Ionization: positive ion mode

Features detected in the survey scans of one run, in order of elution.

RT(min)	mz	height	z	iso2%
14.65	512.529	1.0e1	-	-
14.65	246.889	7.1e0	-	-
14.66	654.339	3.8e1	-	-
14.66	101.075	2.9e1	-	-
14.66	449.276	2.2e1	-	-
14.66	562.562	1.4e1	-	-
14.66	542.224	1.2e1	-	-
14.66	602.562	1.2e1	-	-
14.66	685.165	9.1e0	-	-
14.66	117.968	9.0e0	-	-
14.67	182.198	8.1e0	-	-
14.68	470.483	8.1e0	-	-
14.68	124.965	5.1e0	-	-
14.69	448.268	3.5e1	-	-
14.69	493.466	7.2e0	-	-
14.70	311.266	4.4e1	-	-
14.70	110.022	1.5e1	-	-
14.70	644.629	1.5e1	-	-
14.70	149.028	8.1e0	-	-
14.71	144.986	1.5e1	-	-
14.71	519.486	1.0e1	-	-
14.71	549.534	9.8e0	-	-
14.71	567.577	8.1e0	-	-
14.71	505.266	4.3e1	-	-
14.71	478.462	1.1e1	-	-
14.71	138.975	1.0e1	-	-
14.71	288.913	4.1e0	-	-
14.72	541.203	2.5e1	-	-
14.72	113.966	9.8e0	-	-
14.72	662.673	8.1e0	-	-
14.73	536.529	1.4e1	-	-
14.73	574.550	9.1e0	-	-
14.73	100.960	9.1e0	-	-
14.73	101.014	8.1e0	-	-
14.74	508.494	2.0e1	-	-
14.74	271.109	1.6e1	-	-
14.74	137.972	1.3e1	-	-
14.74	101.973	9.4e0	-	-
14.74	543.213	8.1e0	-	-
14.74	656.607	7.1e0	-	-
14.74	161.981	7.1e0	-	-
14.75	594.616	1.4e1	-	-
14.75	290.621	9.1e0	-	-
14.75	109.526	4.2e0	-	-
14.76	704.715	5.7e0	-	-
14.76	534.529	1.7e1	-	-
14.76	302.986	1.4e1	-	-
14.76	652.670	9.1e0	-	-
14.76	665.687	6.1e0	-	-
14.77	142.994	2.5e1	-	-
14.77	494.480	1.8e1	-	-
14.77	646.640	1.0e1	-	-
14.77	225.000	8.1e0	-	-
14.77	638.672	7.1e0	-	-
14.77	391.814	6.1e0	-	-
14.78	484.493	1.4e1	-	-
14.78	650.675	1.2e1	-	-
14.78	185.994	1.0e1	-	-
14.78	581.574	7.3e0	-	-
14.78	433.259	7.1e0	-	-
14.78	593.614	6.1e0	-	-
14.78	700.693	6.1e0	-	-
14.79	112.522	3.5e1	-	-
14.79	637.322	2.1e1	-	-
14.79	532.484	1.4e1	-	-
14.79	504.484	1.1e1	-	-
14.79	312.277	7.3e0	-	-
14.80	518.485	1.9e1	-	-
14.80	602.568	1.2e1	-	-
14.80	603.578	9.1e0	-	-
14.81	616.596	1.5e1	-	-
14.82	536.524	2.2e1	-	-
14.82	504.478	1.6e1	-	-
14.82	563.553	1.3e1	-	-
14.82	674.640	1.2e1	-	-
14.82	609.643	8.1e0	-	-
14.82	239.905	4.1e0	-	-
14.84	552.563	1.9e1	-	-
14.84	690.693	1.0e1	-	-
14.85	284.922	4.4e1	-	-
14.85	282.292	4.1e1	-	-
14.85	448.271	2.3e1	-	-
14.86	482.477	2.0e1	-	-
14.87	534.503	2.5e1	-	-
14.87	556.594	1.7e1	-	-
14.87	480.475	1.5e1	-	-
14.87	650.662	9.1e0	-	-
14.87	101.981	6.1e0	-	-
14.87	502.458	6.1e0	-	-
14.87	115.971	2.7e1	-	-
14.87	591.594	9.1e0	-	-
14.87	354.956	6.1e0	-	-
14.88	541.211	1.9e1	-	-
14.88	592.591	1.9e1	-	-
14.88	538.535	1.7e1	-	-
14.88	506.472	1.7e1	-	-
14.88	179.003	9.1e0	-	-
14.88	153.976	4.1e0	-	-
14.89	141.963	2.7e1	-	-
14.89	646.637	1.8e1	-	-
14.89	604.588	1.4e1	-	-
14.89	661.642	1.0e1	-	-
14.90	145.964	3.6e1	-	-
14.90	144.990	3.0e1	-	-
14.90	632.627	2.0e1	1	-
14.90	282.922	1.0e1	-	-
14.90	493.463	9.1e0	-	-
14.90	290.619	7.1e0	-	-
14.90	153.132	6.1e0	-	-
14.90	103.960	5.1e0	-	-
14.91	480.470	1.7e1	-	-
14.91	562.537	1.7e1	-	-
14.92	165.999	2.1e1	-	-
14.92	520.505	2.0e1	-	-
14.92	485.303	1.1e1	-	-
14.92	525.533	1.0e1	-	-
14.92	549.531	8.1e0	-	-
14.93	507.290	2.0e1	-	-
14.93	478.453	1.8e1	-	-
14.93	113.968	1.3e1	-	-
14.93	676.675	1.0e1	-	-
14.93	470.492	7.1e0	-	-
14.94	101.012	1.4e1	-	-
14.94	559.502	6.1e0	-	-
14.95	590.573	2.0e1	-	-
14.95	506.483	2.0e1	-	-
14.95	338.347	1.7e1	-	-
14.95	467.290	1.7e1	-	-
14.95	582.589	1.6e1	-	-
14.95	124.967	1.2e1	-	-
14.96	537.541	1.6e1	-	-
14.96	690.689	1.6e1	-	-
14.96	147.961	1.2e1	-	-
14.96	544.490	1.0e1	-	-
14.96	569.594	7.1e0	-	-
14.96	686.680	5.6e0	-	-
14.97	156.993	1.4e1	-	-
14.97	498.512	1.2e1	-	-
14.97	484.501	1.1e1	-	-
14.97	100.958	1.0e1	-	-
14.97	288.922	9.1e0	-	-
14.97	460.786	7.1e0	-	-
14.98	117.967	2.3e1	-	-
14.98	592.595	2.3e1	-	-
14.98	520.495	2.0e1	-	-
14.98	102.133	1.8e1	-	-
14.98	636.654	1.7e1	-	-
14.98	635.644	1.3e1	-	-
14.98	496.493	3.2e1	-	-
14.98	581.599	1.5e1	-	-
14.99	114.021	2.2e1	-	-
14.99	286.917	1.9e1	-	-
14.99	558.520	1.4e1	-	-
14.99	136.031	6.1e0	-	-
15.00	508.495	2.7e1	-	-
15.00	560.535	2.5e1	-	-
15.00	302.916	1.7e1	-	-
15.01	534.521	2.2e1	-	-
15.01	576.559	2.1e1	-	-
15.01	578.581	1.9e1	-	-
15.01	604.594	1.6e1	-	-
15.01	563.546	1.3e1	-	-
15.02	650.658	1.9e1	-	-
15.02	715.211	1.5e1	-	-
15.02	183.971	1.3e1	-	-
15.02	188.986	7.1e0	-	-
15.02	543.208	6.1e0	-	-
15.02	603.574	5.6e0	-	-
15.03	608.622	2.9e1	-	-
15.03	620.622	2.4e1	-	-
15.03	507.288	2.3e1	-	-
15.03	101.970	1.0e1	-	-
15.03	714.704	7.1e0	-	-
15.04	606.613	2.1e1	-	-
15.04	480.464	1.9e1	-	-
15.04	187.991	9.1e0	-	-
15.04	142.999	3.3e1	-	-
15.04	244.898	2.3e1	-	-
15.04	498.501	1.7e1	-	-
15.04	302.992	1.2e1	-	-
15.04	703.711	8.1e0	-	-
15.04	663.464	7.1e0	-	-
15.04	443.354	5.3e0	-	-
15.05	565.565	1.2e1	-	-
15.05	112.973	1.0e1	-	-
15.06	313.285	4.4e1	-	-
15.06	102.130	1.9e1	-	-
15.06	542.569	1.7e1	-	-
15.06	178.996	1.3e1	-	-
15.06	124.972	1.2e1	-	-
15.07	101.014	3.0e1	-	-
15.07	114.019	2.6e1	-	-
15.07	500.524	1.2e1	-	-
15.07	154.970	1.2e1	-	-
15.07	927.256	1.1e1	-	-
15.07	140.957	1.0e1	-	-
15.07	110.957	9.8e0	-	-
15.08	125.978	1.4e1	-	-
15.08	525.526	1.1e1	-	-
15.08	612.638	1.0e1	-	-
15.08	136.027	9.1e0	-	-
15.08	623.652	8.1e0	-	-
15.09	482.477	2.4e1	-	-
15.09	100.963	2.3e1	-	-
15.09	658.633	2.0e1	-	-
15.09	156.999	1.9e1	-	-
15.09	167.995	1.3e1	-	-
15.09	633.605	1.1e1	-	-
15.09	182.197	1.1e1	-	-
15.09	113.516	9.1e0	-	-
15.09	109.526	9.1e0	-	-
15.09	528.566	8.1e0	-	-
15.09	560.530	2.0e1	-	-
15.09	509.497	1.6e1	-	-
15.09	590.570	1.5e1	-	-
15.09	185.994	1.5e1	-	-
15.09	112.961	8.1e0	-	-
15.10	286.918	2.4e1	-	-
15.10	313.914	2.4e1	-	-
15.10	576.568	2.1e1	-	-
15.10	137.973	1.4e1	-	-
15.10	247.885	1.1e1	-	-
15.11	142.995	3.8e1	-	-
15.11	110.024	2.7e1	-	-
15.11	604.589	2.0e1	-	-
15.11	492.463	2.0e1	-	-
15.11	589.566	1.2e1	-	-
15.11	282.293	1.2e1	-	-
15.12	507.284	2.9e1	-	-
15.12	522.519	2.8e1	-	-
15.12	241.892	2.8e1	-	-
15.12	113.973	2.5e1	-	-
15.12	244.890	1.4e1	-	-
15.12	109.522	1.1e1	-	-
15.13	624.639	2.2e1	-	-
15.13	634.635	2.1e1	-	-
15.13	673.658	1.3e1	-	-
15.14	552.557	2.6e1	-	-
15.14	564.556	2.4e1	-	-
15.14	605.592	1.7e1	-	-
15.14	575.556	1.3e1	-	-
15.14	102.091	1.2e1	-	-
15.14	495.475	1.0e1	-	-
15.14	684.662	9.3e0	-	-
15.14	147.957	9.1e0	-	-
15.15	562.541	3.6e1	1	-
15.15	166.002	3.4e1	-	-
15.15	582.610	2.0e1	-	-
15.15	715.192	1.7e1	-	-
15.15	639.648	8.2e0	-	-
15.15	580.603	2.5e1	-	-
15.15	644.621	2.3e1	-	-
15.15	568.582	2.2e1	-	-
15.15	102.133	1.6e1	-	-
15.15	207.025	1.3e1	-	-
15.15	533.500	1.2e1	-	-
15.15	111.286	7.1e0	-	-
15.16	594.612	3.7e1	-	-
15.16	524.529	3.3e1	-	-
15.16	146.988	2.5e1	-	-
15.16	591.577	2.1e1	-	-
15.16	156.994	1.8e1	-	-
15.16	662.679	1.5e1	-	-
15.16	124.971	1.4e1	-	-
15.16	157.089	8.1e0	-	-
15.17	480.458	2.1e1	-	-
15.17	140.963	2.0e1	-	-
15.17	617.587	1.2e1	-	-
15.17	381.220	1.2e1	-	-
15.17	282.927	1.1e1	-	-
15.17	136.025	1.0e1	-	-
15.17	314.280	8.1e0	-	-
15.17	110.522	6.1e0	-	-
15.18	138.982	3.3e1	-	-
15.18	648.659	2.5e1	-	-
15.18	114.017	2.2e1	-	-
15.18	101.968	1.1e1	-	-
15.19	453.803	3.2e1	-	-
15.19	554.564	2.4e1	-	-
15.19	113.971	2.1e1	-	-
15.19	102.511	1.5e1	-	-
15.19	167.993	1.4e1	-	-
15.19	105.959	1.0e1	-	-
15.19	467.282	8.3e0	-	-
15.20	566.571	2.7e1	-	-
15.20	549.538	1.8e1	-	-
15.20	525.543	1.7e1	-	-
15.20	102.128	1.4e1	-	-
15.20	513.540	1.1e1	-	-
15.20	645.619	9.8e0	-	-
15.20	551.519	8.4e0	-	-
15.20	546.515	2.0e1	-	-
15.21	496.489	2.9e1	-	-
15.21	644.633	2.0e1	-	-
15.21	553.571	1.9e1	-	-
15.21	678.704	1.4e1	-	-
15.21	404.827	7.1e0	-	-
15.22	538.539	3.9e1	-	-
15.22	580.587	2.8e1	1	-
15.22	567.571	2.0e1	-	-
15.22	647.666	1.2e1	-	-
15.23	548.530	4.1e1	-	-
15.23	658.616	1.5e1	-	-
15.23	663.672	1.4e1	-	-
15.24	101.014	3.8e1	-	-
15.24	576.557	3.0e1	-	-
15.24	534.505	2.8e1	-	-
15.25	142.999	3.1e1	-	-
15.25	609.622	2.1e1	-	-
15.25	660.665	2.0e1	-	-
15.25	495.863	6.1e0	-	-
15.25	526.548	3.4e1	-	-
15.25	674.680	2.0e1	-	-
15.25	591.571	1.6e1	-	-
15.25	692.725	1.0e1	-	-
15.26	620.628	3.1e1	-	-
15.26	256.926	2.2e1	-	-
15.26	182.198	1.3e1	-	-
15.26	686.664	1.2e1	-	-
15.26	541.213	9.1e0	-	-
15.26	502.447	9.1e0	-	-
15.26	170.107	9.1e0	-	-
15.27	146.988	3.4e1	-	-
15.27	532.504	2.2e1	-	-
15.27	583.605	1.2e1	-	-
15.28	540.561	3.4e1	-	-
15.28	660.654	1.9e1	-	-
15.28	553.556	1.2e1	-	-
15.29	536.528	3.6e1	-	-
15.29	582.619	2.8e1	-	-
15.29	616.592	2.6e1	1	-
15.30	578.582	4.1e1	-	-
15.30	508.492	3.0e1	-	-
15.30	371.120	1.7e1	-	-
15.30	663.682	1.3e1	-	-
15.30	112.974	1.2e1	-	-
15.30	136.030	1.1e1	-	-
15.30	341.913	1.0e1	-	-
15.31	101.512	4.4e1	-	-
15.31	284.922	4.3e1	-	-
15.31	510.515	3.9e1	-	-
15.31	650.674	2.7e1	-	-
15.31	520.495	2.5e1	-	-
15.31	100.962	2.3e1	-	-
15.31	102.135	1.7e1	-	-
15.31	490.447	1.0e1	-	-
15.31	201.016	9.1e0	-	-
15.31	215.898	6.1e0	-	-
15.31	658.644	1.6e1	-	-
15.31	113.524	1.4e1	-	-
15.32	592.597	3.2e1	-	-
15.32	154.973	1.5e1	-	-
15.32	111.285	7.1e0	-	-
15.33	622.640	3.5e1	1	-
15.33	522.517	3.3e1	-	-
15.33	606.621	2.9e1	-	-
15.33	188.989	1.1e1	-	-
15.33	427.319	1.1e1	-	-
15.33	111.909	5.1e0	-	-
15.34	138.987	3.5e1	-	-
15.34	715.221	1.9e1	-	-
15.34	113.970	1.9e1	-	-
15.34	611.623	1.7e1	-	-
15.34	171.155	5.3e0	-	-
15.35	498.514	2.3e1	-	-
15.35	549.532	2.3e1	-	-
15.35	157.000	1.6e1	-	-
15.35	514.548	1.3e1	-	-
15.35	157.092	8.1e0	-	-
15.36	142.997	3.1e1	-	-
15.36	453.790	2.9e1	-	-
15.36	604.579	2.9e1	-	-
15.36	593.613	2.6e1	-	-
15.36	630.587	1.9e1	-	-
15.36	506.499	1.8e1	-	-
15.36	302.906	1.7e1	-	-
15.36	149.035	9.1e0	-	-
15.37	608.618	3.7e1	-	-
15.37	620.617	3.7e1	-	-
15.37	137.969	2.2e1	-	-
15.37	537.534	2.0e1	-	-
15.37	702.694	1.6e1	-	-
15.37	101.015	3.6e1	-	-
15.37	494.820	1.8e1	-	-
15.37	609.638	1.5e1	-	-
15.37	656.623	1.5e1	-	-
15.38	534.511	3.3e1	-	-
15.38	626.582	1.9e1	-	-
15.38	651.681	1.8e1	-	-
15.38	140.965	1.6e1	-	-
15.38	101.978	8.1e0	-	-
15.39	692.627	2.6e1	-	-
15.39	413.286	9.1e0	-	-
15.40	256.923	2.3e1	-	-
15.40	533.510	1.3e1	-	-
15.40	507.498	1.1e1	-	-
15.40	102.515	1.1e1	-	-
15.40	170.104	6.6e0	-	-
15.41	524.527	3.8e1	-	-
15.41	662.677	2.3e1	-	-
